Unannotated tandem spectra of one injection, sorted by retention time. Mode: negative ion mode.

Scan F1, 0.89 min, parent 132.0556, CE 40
# 50-100%
53.3673, 60.0671, 64.9120, 65.0133, 82.2922, 88.3878, 122.1785

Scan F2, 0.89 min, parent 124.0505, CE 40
# 50-100%
53.8626, 56.5873, 58.5316, 60.5875, 65.1982, 72.0096, 82.0397

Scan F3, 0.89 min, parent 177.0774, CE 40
# 50-100%
50.4356, 57.4384, 88.3870, 115.4464, 118.4522, 119.9217

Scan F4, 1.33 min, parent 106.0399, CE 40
# 50-100%
106.0399
# 20-50%
64.0181, 65.0132
# 0-5%
89.9554, 94.8915

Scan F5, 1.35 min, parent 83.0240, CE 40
# 50-100%
83.0240
# 5-20%
56.5669, 71.9555, 72.9537

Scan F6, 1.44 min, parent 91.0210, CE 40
# 50-100%
74.9896
# 5-20%
50.0024, 59.9662, 91.0209

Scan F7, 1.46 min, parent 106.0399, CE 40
# 50-100%
65.0133
# 5-20%
66.0087
# 0-5%
56.5677, 86.1773

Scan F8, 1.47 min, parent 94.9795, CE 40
# 50-100%
76.9689
# 20-50%
94.9795
# 0-5%
57.5227, 84.2014

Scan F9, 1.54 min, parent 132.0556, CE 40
# 50-100%
67.0291, 91.0291, 132.0558
# 20-50%
64.0184, 70.0817, 81.0444, 105.0448
# 5-20%
84.9657

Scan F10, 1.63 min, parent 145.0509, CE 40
# 50-100%
118.0400
# 5-20%
79.9693, 84.1053, 145.0495

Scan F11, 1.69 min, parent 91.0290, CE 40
# 50-100%
74.9895
# 20-50%
50.0025, 59.9661, 91.0291
# 5-20%
75.9608

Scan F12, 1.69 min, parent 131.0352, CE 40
# 50-100%
89.0133, 131.0351
# 20-50%
65.0133
# 5-20%
59.1451, 77.6647, 116.6788, 129.4076

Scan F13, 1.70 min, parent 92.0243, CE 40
# 50-100%
65.0134
# 20-50%
56.6006, 71.1714, 75.9891, 78.2935, 92.0242

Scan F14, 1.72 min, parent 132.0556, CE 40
# 50-100%
65.0134
# 20-50%
59.4590, 62.6696, 64.6980, 66.9348, 102.4190, 106.0396, 106.2819, 108.7104

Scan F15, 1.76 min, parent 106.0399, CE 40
# 50-100%
65.0133
# 5-20%
66.0085
# 0-5%
77.0059

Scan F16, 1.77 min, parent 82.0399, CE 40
# 50-100%
51.3097, 53.3100, 56.5492, 63.3640, 63.8842, 69.8381

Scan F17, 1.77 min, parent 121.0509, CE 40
# 50-100%
51.3077, 52.0473, 115.4423, 121.0508
# 20-50%
60.4023, 83.5943

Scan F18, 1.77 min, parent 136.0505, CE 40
# 50-100%
51.1157, 53.6756, 79.4283, 82.5655, 100.5651, 127.8202

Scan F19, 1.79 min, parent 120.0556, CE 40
# 50-100%
120.0556
# 5-20%
53.9327, 64.0412

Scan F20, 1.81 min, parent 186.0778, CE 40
# 50-100%
51.0798, 58.9904, 89.9636, 121.0511, 157.1333

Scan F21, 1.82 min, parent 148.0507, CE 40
# 50-100%
63.1847, 65.0134, 68.2027, 69.8366, 78.7406, 141.0478

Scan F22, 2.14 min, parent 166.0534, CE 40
# 50-100%
79.9562, 166.0531
# 5-20%
51.3615, 61.1969

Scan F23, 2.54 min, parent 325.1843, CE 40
# 50-100%
216.7480
# 20-50%
216.7223, 325.1825
# 5-20%
57.7614, 58.4153, 64.4201, 69.8365, 70.7343, 74.8098, 91.1574, 96.3933

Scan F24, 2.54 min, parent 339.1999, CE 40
# 50-100%
221.1471
# 20-50%
55.9132, 157.1346, 191.9526, 221.1687, 232.9409, 279.3478, 323.0637

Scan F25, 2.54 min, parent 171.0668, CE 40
# 50-100%
171.0663
# 20-50%
64.9332, 65.0133, 133.8921

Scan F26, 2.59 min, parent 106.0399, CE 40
# 50-100%
106.0400
# 20-50%
64.0181, 65.0134
# 5-20%
75.0623

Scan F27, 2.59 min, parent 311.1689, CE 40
# 50-100%
216.9066, 216.9332, 311.1705
# 20-50%
133.8788, 157.1313, 183.0110

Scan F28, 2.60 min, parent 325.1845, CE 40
# 50-100%
216.9123
# 5-20%
98.3865, 100.5656, 283.9319

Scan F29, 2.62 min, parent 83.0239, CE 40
# 50-100%
83.0239
# 5-20%
65.2203

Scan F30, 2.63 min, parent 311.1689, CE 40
# 50-100%
68.9367, 119.1500, 223.0626, 226.2773, 232.2635

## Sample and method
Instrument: Thermo Q Exactive Orbitrap
Preparation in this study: DMEM plus 10% FBS, with or without 0.2 mM hydrogen peroxide for 30 min, frozen, extracted with methanol plus amino acid internal standards, dried, reconstituted. ZIC-pHILIC column, Q Exactive Orbitrap.
Sample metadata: material: DMEM with 10% fetal bovine serum; run type: medium control; group: VEH; chromatography: HILIC; SeQuant ZIC-pHILIC 5um polymer, 150x2.1mm
Study: Identifying a tryptophan derivative in hydrogen peroxide-treated cell culture medium
